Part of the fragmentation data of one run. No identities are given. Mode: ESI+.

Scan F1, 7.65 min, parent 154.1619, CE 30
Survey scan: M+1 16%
|mass/charge|intensity|
|:---|:---|
|154.162|100|
|87.044|7|
|86.032|1|

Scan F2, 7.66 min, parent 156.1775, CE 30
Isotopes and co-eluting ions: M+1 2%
|mass/charge|intensity|
|:---|:---|
|156.178|100|
|111.092|5|
|110.072|1|
|88.048|24|
|87.044|12|

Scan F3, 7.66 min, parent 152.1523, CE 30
|mass/charge|intensity|
|:---|:---|
|152.152|100|
|85.028|1|

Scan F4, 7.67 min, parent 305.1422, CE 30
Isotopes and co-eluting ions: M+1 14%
|mass/charge|intensity|
|:---|:---|
|305.142|100|
|187.079|1|
|169.069|1|
|143.089|8|

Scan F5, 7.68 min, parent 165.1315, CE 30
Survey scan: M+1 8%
|mass/charge|intensity|
|:---|:---|
|165.131|100|
|105.110|3|
|103.039|15|
|85.028|2|

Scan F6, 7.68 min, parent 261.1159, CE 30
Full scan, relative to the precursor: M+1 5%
|mass/charge|intensity|
|:---|:---|
|261.116|100|
|187.079|1|
|169.068|4|
|99.063|7|

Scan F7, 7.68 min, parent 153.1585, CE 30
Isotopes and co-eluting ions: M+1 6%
|mass/charge|intensity|
|:---|:---|
|153.158|100|
|68.130|15|
|66.116|20|

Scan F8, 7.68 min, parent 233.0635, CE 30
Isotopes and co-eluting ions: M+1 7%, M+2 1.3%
|mass/charge|intensity|
|:---|:---|
|233.063|100|
|233.008|1|

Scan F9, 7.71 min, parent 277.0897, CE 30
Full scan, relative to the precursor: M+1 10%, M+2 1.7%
|mass/charge|intensity|
|:---|:---|
|277.090|100|

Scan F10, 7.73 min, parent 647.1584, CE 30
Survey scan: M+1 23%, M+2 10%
|mass/charge|intensity|
|:---|:---|
|222.022|6|
|146.064|100|

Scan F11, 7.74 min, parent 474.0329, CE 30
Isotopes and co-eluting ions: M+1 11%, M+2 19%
|mass/charge|intensity|
|:---|:---|
|332.057|100|

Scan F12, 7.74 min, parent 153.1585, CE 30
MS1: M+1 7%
|mass/charge|intensity|
|:---|:---|
|153.159|100|
|68.130|15|
|66.116|20|

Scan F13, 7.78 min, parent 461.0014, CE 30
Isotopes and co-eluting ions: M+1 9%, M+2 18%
|mass/charge|intensity|
|:---|:---|
|461.000|100|
|234.195|6|
|231.178|5|
|218.950|10|
|125.964|5|
|51.013|4|

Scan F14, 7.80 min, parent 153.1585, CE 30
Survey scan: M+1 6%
|mass/charge|intensity|
|:---|:---|
|153.159|100|
|153.128|1|
|153.103|1|
|153.066|1|

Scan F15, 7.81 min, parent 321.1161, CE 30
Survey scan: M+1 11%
|mass/charge|intensity|
|:---|:---|
|321.204|1|
|321.116|100|

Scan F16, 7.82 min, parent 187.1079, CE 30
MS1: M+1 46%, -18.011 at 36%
|mass/charge|intensity|
|:---|:---|
|187.108|33|
|170.118|2|
|70.065|100|

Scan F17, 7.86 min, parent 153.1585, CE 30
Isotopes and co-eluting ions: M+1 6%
|mass/charge|intensity|
|:---|:---|
|153.159|100|
|135.064|3|
|107.086|1|
|94.065|1|

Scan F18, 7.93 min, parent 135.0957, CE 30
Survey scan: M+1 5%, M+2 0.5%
|mass/charge|intensity|
|:---|:---|
|135.096|69|
|117.085|3|
|93.074|100|
|90.074|3|

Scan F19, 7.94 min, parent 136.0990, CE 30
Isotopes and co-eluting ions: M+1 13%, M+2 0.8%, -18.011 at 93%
|mass/charge|intensity|
|:---|:---|
|136.100|94|
|118.089|4|
|94.077|100|
|93.074|63|
|91.078|3|

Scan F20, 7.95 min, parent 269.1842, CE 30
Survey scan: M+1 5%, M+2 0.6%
|mass/charge|intensity|
|:---|:---|
|135.096|100|
|93.074|8|

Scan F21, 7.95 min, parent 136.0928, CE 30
|mass/charge|intensity|
|:---|:---|
|94.077|100|
|93.074|64|
|91.078|3|

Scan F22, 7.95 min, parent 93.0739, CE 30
|mass/charge|intensity|
|:---|:---|
|93.074|100|
|85.739|4|

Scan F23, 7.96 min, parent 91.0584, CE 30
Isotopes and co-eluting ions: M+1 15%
|mass/charge|intensity|
|:---|:---|
|91.059|100|
|73.048|11|

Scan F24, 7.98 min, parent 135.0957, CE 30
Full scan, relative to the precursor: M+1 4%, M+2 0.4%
|mass/charge|intensity|
|:---|:---|
|135.096|75|
|118.070|3|
|117.085|2|
|93.074|100|

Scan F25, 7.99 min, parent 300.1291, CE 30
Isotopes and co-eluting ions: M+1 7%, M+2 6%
|mass/charge|intensity|
|:---|:---|
|215.142|3|
|168.066|4|
|90.055|100|

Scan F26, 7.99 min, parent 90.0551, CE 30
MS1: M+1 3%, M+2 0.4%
|mass/charge|intensity|
|:---|:---|
|90.055|100|
|87.528|17|

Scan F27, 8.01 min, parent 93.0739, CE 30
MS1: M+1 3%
|mass/charge|intensity|
|:---|:---|
|93.074|100|
|78.670|23|

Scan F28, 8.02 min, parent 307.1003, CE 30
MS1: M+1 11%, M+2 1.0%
|mass/charge|intensity|
|:---|:---|
|307.183|1|
|307.100|100|
|307.034|1|
|307.017|1|

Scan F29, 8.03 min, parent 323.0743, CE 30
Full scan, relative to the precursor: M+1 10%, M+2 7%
|mass/charge|intensity|
|:---|:---|
|323.074|100|
|161.071|13|

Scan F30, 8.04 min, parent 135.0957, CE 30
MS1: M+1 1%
|mass/charge|intensity|
|:---|:---|
|135.096|74|
|93.074|100|

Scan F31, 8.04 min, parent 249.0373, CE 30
|mass/charge|intensity|
|:---|:---|
|249.036|21|
|231.073|18|
|215.196|100|
|126.054|16|
|66.929|18|

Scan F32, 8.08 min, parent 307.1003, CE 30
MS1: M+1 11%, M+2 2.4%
|mass/charge|intensity|
|:---|:---|
|307.184|1|
|307.166|1|
|307.100|100|
|307.018|1|

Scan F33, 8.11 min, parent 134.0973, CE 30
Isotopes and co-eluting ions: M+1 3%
|mass/charge|intensity|
|:---|:---|
|134.097|48|
|88.092|100|

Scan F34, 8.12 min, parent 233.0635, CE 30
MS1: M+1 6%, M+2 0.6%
|mass/charge|intensity|
|:---|:---|
|233.064|100|
|146.060|60|
|88.039|7|

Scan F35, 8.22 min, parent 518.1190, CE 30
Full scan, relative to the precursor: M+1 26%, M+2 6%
|mass/charge|intensity|
|:---|:---|
|518.118|17|
|146.064|100|
|90.001|3|
|55.055|2|

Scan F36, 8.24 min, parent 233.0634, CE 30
|mass/charge|intensity|
|:---|:---|
|233.064|41|
|216.084|5|
|170.118|6|
|160.023|4|
|146.060|5|
|72.081|100|
|55.055|4|

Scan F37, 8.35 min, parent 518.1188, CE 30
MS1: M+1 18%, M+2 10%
|mass/charge|intensity|
|:---|:---|
|518.119|2|
|146.064|100|

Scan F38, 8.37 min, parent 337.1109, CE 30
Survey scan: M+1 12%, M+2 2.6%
|mass/charge|intensity|
|:---|:---|
|337.207|1|
|337.187|1|
|337.110|100|
|337.034|1|
|337.015|1|

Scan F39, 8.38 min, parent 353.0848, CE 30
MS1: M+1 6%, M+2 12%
|mass/charge|intensity|
|:---|:---|
|353.085|100|
|214.686|2|

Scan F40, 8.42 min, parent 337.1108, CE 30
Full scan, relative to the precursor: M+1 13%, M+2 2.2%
|mass/charge|intensity|
|:---|:---|
|337.206|1|
|337.186|1|
|337.111|100|
|337.015|1|

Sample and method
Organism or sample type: Arabidopsis thaliana
Instrument: Thermo Q Exactive HF hybrid Orbitrap
Material: plant tissue
Method: HILIC amide, positive mode
Title: Arabidopsis Nit1 knockout metabolomics
